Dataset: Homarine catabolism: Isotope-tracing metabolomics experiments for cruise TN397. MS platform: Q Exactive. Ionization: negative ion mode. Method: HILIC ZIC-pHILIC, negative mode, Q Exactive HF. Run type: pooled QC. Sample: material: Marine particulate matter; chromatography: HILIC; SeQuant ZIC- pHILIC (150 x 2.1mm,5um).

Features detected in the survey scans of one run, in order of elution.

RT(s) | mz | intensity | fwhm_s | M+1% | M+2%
372 | 215.094 | 4.7e4 | 6 | - | -
372 | 172.051 | 4.7e4 | 7 | - | -
372 | 127.039 | 4.2e4 | 6 | - | -
372 | 102.055 | 1.8e5 | 135 | - | -
372 | 191.093 | 1.5e5 | 13 | - | -
372 | 138.030 | 1.5e5 | 15 | - | -
372 | 179.093 | 7.8e4 | 8 | - | -
372 | 96.044 | 7.8e4 | 35 | - | -
372 | 68.024 | 7.5e4 | 24 | - | -
372 | 189.089 | 6.6e4 | 22 | - | -
372 | 237.089 | 6.1e4 | 5 | - | -
373 | 144.056 | 3.2e5 | 52 | - | -
373 | 116.024 | 2.9e5 | 20 | - | -
373 | 161.046 | 2.1e5 | 16 | - | -
373 | 117.020 | 2.0e5 | 7 | - | -
373 | 133.040 | 2.0e5 | 41 | - | -
373 | 184.062 | 1.9e5 | 12 | - | -
373 | 173.046 | 1.8e5 | 10 | - | -
373 | 213.089 | 1.4e5 | 11 | - | -
373 | 155.035 | 1.4e5 | 11 | - | -
373 | 199.073 | 1.3e5 | 39 | - | -
373 | 203.093 | 1.3e5 | 23 | - | -
373 | 149.082 | 1.2e5 | 15 | - | -
373 | 146.046 | 1.2e5 | 13 | - | -
373 | 80.024 | 1.2e5 | 42 | - | -
373 | 230.105 | 8.5e4 | 22 | - | -
373 | 151.050 | 8.4e4 | 20 | - | -
373 | 137.071 | 8.2e4 | 26 | - | -
373 | 158.035 | 7.7e4 | 24 | - | -
373 | 187.098 | 6.7e4 | 9 | - | -
373 | 231.100 | 6.4e4 | 11 | - | -
373 | 176.094 | 5.9e4 | 25 | - | -
373 | 85.003 | 5.6e4 | 14 | - | -
373 | 134.054 | 5.3e4 | 11 | - | -
373 | 176.046 | 5.2e4 | 9 | - | -
373 | 106.059 | 4.7e4 | 9 | - | -
374 | 61.027 | 9.9e4 | 40 | - | -
374 | 238.128 | 6.7e4 | 25 | - | -
374 | 115.006 | 6.0e4 | 61 | - | -
375 | 149.071 | 5.7e4 | 8 | - | -
376 | 136.039 | 2.5e5 | 22 | - | -
376 | 239.140 | 9.4e4 | 29 | - | -
376 | 140.062 | 7.7e4 | 25 | - | -
376 | 103.029 | 5.3e4 | 19 | - | -
376 | 61.043 | 5.1e4 | 5 | - | -
377 | 117.055 | 4.4e4 | 6 | - | -
379 | 237.124 | 4.0e5 | 262 | - | -
379 | 172.007 | 2.4e5 | 15 | - | -
380 | 213.089 | 1.5e5 | 12 | - | -
380 | 159.030 | 8.2e4 | 22 | - | -
380 | 101.035 | 6.4e4 | 50 | - | -
380 | 158.055 | 5.8e4 | 11 | - | -
380 | 151.070 | 5.6e4 | 11 | - | -
380 | 182.047 | 5.0e4 | 9 | - | -
380 | 135.019 | 5.0e4 | 7 | - | -
380 | 180.078 | 4.8e4 | 9 | - | -
380 | 217.084 | 4.8e4 | 12 | - | -
381 | 77.968 | 5.9e4 | 14 | - | -
381 | 76.003 | 1.5e5 | 13 | - | -
381 | 336.328 | 6.2e4 | 26 | - | -
381 | 122.024 | 5.8e4 | 24 | - | -
381 | 177.041 | 5.6e4 | 12 | - | -
382 | 151.062 | 1.3e5 | 11 | - | -
382 | 117.020 | 9.9e4 | 13 | - | -
383 | 122.035 | 4.6e5 | 13 | - | -
383 | 216.089 | 1.3e5 | 9 | - | -
383 | 191.093 | 1.1e5 | 8 | - | -
383 | 137.046 | 9.8e4 | 8 | - | -
383 | 119.048 | 8.5e4 | 7 | - | -
383 | 85.003 | 4.8e4 | 8 | - | -
384 | 134.046 | 1.0e5 | 14 | - | -
384 | 166.062 | 9.4e4 | 8 | - | -
384 | 243.100 | 8.6e4 | 22 | - | -
384 | 141.066 | 7.4e4 | 18 | - | -
384 | 193.073 | 7.2e4 | 29 | - | -
384 | 135.038 | 6.9e4 | 15 | - | -
384 | 176.057 | 6.5e4 | 11 | - | -
384 | 123.030 | 5.6e4 | 22 | - | -
384 | 242.104 | 5.6e4 | 10 | - | -
384 | 207.088 | 4.9e4 | 6 | - | -
384 | 114.055 | 4.5e4 | 6 | - | -
385 | 61.037 | 5.8e4 | 11 | - | -
385 | 116.034 | 4.6e4 | 18 | - | -
385 | 88.047 | 4.2e4 | 13 | - | -
386 | 149.054 | 6.3e4 | 15 | - | -
386 | 237.089 | 5.4e4 | 19 | - | -
386 | 134.054 | 5.3e4 | 13 | - | -
386 | 164.065 | 4.4e4 | 5 | - | -
387 | 89.013 | 2.1e5 | 6 | - | -
388 | 61.017 | 4.4e5 | 6 | - | -
389 | 110.024 | 7.6e4 | 36 | - | -
389 | 200.057 | 6.4e4 | 19 | - | -
389 | 197.083 | 4.5e4 | 15 | - | -
390 | 116.933 | 4.4e4 | 16 | - | -
392 | 243.062 | 3.4e5 | 16 | - | -
392 | 251.079 | 6.0e4 | 26 | - | -
392 | 61.043 | 5.1e4 | 20 | - | -
393 | 306.058 | 1.4e5 | 8 | - | -
393 | 159.077 | 7.7e4 | 34 | - | -
394 | 111.019 | 3.9e5 | 26 | - | -
395 | 61.002 | 2.7e5 | 5 | - | -
396 | 122.035 | 4.5e5 | 27 | - | -
396 | 76.987 | 3.4e5 | 5 | - | -
396 | 107.037 | 1.3e5 | 7 | - | -
396 | 213.089 | 6.8e4 | 9 | - | -
396 | 155.035 | 6.5e4 | 17 | - | -
396 | 178.062 | 5.4e4 | 21 | - | -
396 | 188.057 | 5.3e4 | 10 | - | -
396 | 172.070 | 5.0e4 | 15 | - | -
396 | 134.894 | 4.5e4 | 10 | - | -
397 | 279.039 | 6.8e4 | 16 | - | -
397 | 115.050 | 5.3e4 | 23 | - | -
401 | 112.051 | 5.0e4 | 7 | - | -
401 | 126.066 | 4.2e4 | 11 | - | -
402 | 227.202 | 5.4e4 | 9 | - | -
402 | 149.082 | 5.3e4 | 10 | - | -
402 | 228.089 | 4.6e4 | 14 | - | -
402 | 243.100 | 4.5e4 | 8 | - | -
402 | 129.030 | 4.4e4 | 13 | - | -
402 | 151.039 | 4.3e4 | 17 | - | -
403 | 137.046 | 6.2e4 | 22 | - | -
404 | 132.019 | 5.3e4 | 6 | - | -
404 | 194.906 | 4.7e4 | 17 | - | -
405 | 95.975 | 7.7e4 | 27 | - | -
406 | 112.998 | 1.3e5 | 28 | - | -
406 | 154.947 | 8.8e4 | 28 | - | -
406 | 112.014 | 8.4e4 | 30 | - | -
406 | 61.004 | 6.5e4 | 9 | - | -
406 | 96.019 | 6.4e4 | 22 | - | -
406 | 137.071 | 5.2e4 | 17 | - | -
406 | 116.034 | 4.4e4 | 14 | - | -
406 | 128.009 | 4.2e4 | 12 | - | -
407 | 61.002 | 2.7e5 | 12 | - | -
407 | 210.059 | 2.0e5 | 20 | - | -
407 | 108.019 | 1.9e5 | 26 | - | -
407 | 149.046 | 1.6e5 | 27 | - | -
407 | 107.037 | 1.1e5 | 11 | - | -
407 | 173.046 | 9.9e4 | 34 | - | -
407 | 134.059 | 5.7e4 | 10 | - | -
408 | 76.987 | 3.6e5 | 5 | - | -
408 | 214.080 | 1.1e5 | 24 | - | -
408 | 191.093 | 7.8e4 | 16 | - | -
408 | 121.059 | 4.8e4 | 5 | - | -
409 | 172.957 | 3.0e5 | 29 | - | -
410 | 214.081 | 1.3e5 | 6 | - | -
410 | 93.019 | 8.9e4 | 16 | - | -
412 | 114.935 | 6.9e4 | 13 | - | -
413 | 61.017 | 3.7e5 | 5 | - | -
413 | 116.024 | 2.0e5 | 30 | - | -
413 | 150.030 | 7.2e4 | 33 | - | -
413 | 83.043 | 5.6e4 | 6 | - | -
413 | 139.937 | 4.8e4 | 9 | - | -
413 | 235.953 | 4.7e4 | 19 | - | -
413 | 169.098 | 1.9e5 | 144 | - | -
413 | 199.170 | 5.2e4 | 24 | - | -
413 | 109.941 | 4.4e4 | 5 | - | -
416 | 176.082 | 5.5e4 | 7 | - | -
416 | 134.059 | 4.4e4 | 13 | - | -
417 | 61.017 | 4.7e5 | 10 | - | -
418 | 90.009 | 2.2e5 | 16 | - | -
418 | 61.027 | 9.9e4 | 42 | - | -
418 | 228.070 | 7.6e4 | 39 | - | -
418 | 204.089 | 7.5e4 | 18 | - | -
418 | 146.054 | 5.9e4 | 15 | - | -
418 | 196.062 | 5.1e4 | 13 | - | -
419 | 66.009 | 3.5e5 | 17 | - | -
419 | 61.115 | 2.2e5 | 10 | - | -
419 | 272.972 | 9.2e4 | 6 | - | -
419 | 94.004 | 5.9e4 | 18 | - | -
419 | 137.045 | 5.9e4 | 10 | - | -
419 | 112.051 | 5.9e4 | 14 | - | -
420 | 159.029 | 1.8e5 | 12 | - | -
420 | 214.080 | 1.4e5 | 6 | - | -
420 | 336.080 | 9.9e4 | 11 | - | -
420 | 115.029 | 6.5e4 | 34 | - | -
421 | 106.980 | 2.5e5 | 8 | - | -
421 | 125.990 | 1.4e5 | 10 | - | -
421 | 201.078 | 5.9e4 | 42 | - | -
421 | 61.010 | 5.9e4 | 8 | - | -
421 | 61.005 | 5.7e4 | 9 | - | -
421 | 117.091 | 5.3e4 | 14 | - | -
421 | 146.972 | 4.9e4 | 6 | - | -
422 | 79.956 | 2.9e5 | 12 | - | -
422 | 298.957 | 1.3e5 | 22 | - | -
422 | 211.912 | 6.7e4 | 8 | - | -
423 | 212.236 | 4.8e4 | 8 | - | -
423 | 129.018 | 4.7e4 | 14 | - | -
423 | 293.176 | 6.3e4 | 21 | - | -
424 | 134.894 | 5.9e4 | 14 | - | -
424 | 123.977 | 4.5e4 | 21 | - | -
425 | 176.082 | 6.1e4 | 26 | - | -
426 | 135.030 | 3.5e5 | 16 | - | -
426 | 84.044 | 4.3e4 | 14 | - | -
428 | 302.001 | 6.1e4 | 10 | - | -
428 | 150.016 | 5.9e4 | 16 | - | -
428 | 226.902 | 4.6e4 | 4 | - | -
428 | 339.123 | 4.5e4 | 10 | - | -
429 | 239.140 | 6.3e4 | 21 | - | -
429 | 146.024 | 4.3e4 | 7 | - | -
430 | 61.002 | 3.7e5 | 10 | - | -
